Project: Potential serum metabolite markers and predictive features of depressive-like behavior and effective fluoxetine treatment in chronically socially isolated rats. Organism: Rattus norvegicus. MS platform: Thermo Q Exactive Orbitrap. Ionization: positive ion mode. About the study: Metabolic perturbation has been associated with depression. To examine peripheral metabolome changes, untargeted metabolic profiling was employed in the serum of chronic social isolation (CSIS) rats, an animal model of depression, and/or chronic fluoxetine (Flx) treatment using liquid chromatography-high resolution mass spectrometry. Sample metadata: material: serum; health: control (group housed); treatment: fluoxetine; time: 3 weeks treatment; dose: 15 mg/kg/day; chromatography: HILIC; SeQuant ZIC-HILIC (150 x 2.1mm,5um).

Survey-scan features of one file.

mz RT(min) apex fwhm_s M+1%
84.057 1.04 9.9e5 23 -
104.107 1.04 9.6e5 13 -
344.227 1.04 9.3e5 20 -
283.174 1.04 7.5e5 20 -
874.782 1.04 6.1e5 20 62
132.102 1.04 5.8e5 27 -
226.143 1.04 4.5e5 10 -
139.111 1.04 4.0e5 13 -
212.128 1.04 3.0e5 13 -
125.096 1.04 2.9e5 10 -
102.066 1.04 2.8e5 17 -
342.336 1.04 2.6e5 13 -
848.766 1.04 2.5e5 20 67
128.107 1.04 1.8e5 24 -
196.133 1.04 1.7e5 10 -
101.071 1.04 1.6e5 23 -
184.133 1.04 1.1e5 23 -
625.518 1.04 4.3e4 20 -
461.398 1.10 4.5e5 20 34
208.133 1.10 4.0e5 14 -
627.533 1.10 3.5e5 20 -
170.117 1.10 3.2e5 14 -
192.138 1.10 2.4e5 17 -
192.105 1.10 1.2e5 10 -
206.117 1.10 1.2e5 14 -
144.080 1.10 1.2e5 10 -
220.132 1.10 8.1e4 10 -
223.169 1.15 7.5e5 10 -
169.133 1.15 3.2e5 10 -
225.048 1.15 2.6e5 24 -
137.071 1.15 2.4e5 14 -
296.134 1.15 1.1e5 14 -
108.080 1.15 1.0e5 10 -
216.159 1.15 8.9e4 14 -
110.096 1.15 4.1e4 14 -
386.135 1.21 5.0e5 24 -
301.215 1.21 3.3e5 10 -
150.091 1.21 1.6e5 17 -
388.132 1.21 1.5e5 21 -
183.101 1.27 7.1e5 14 -
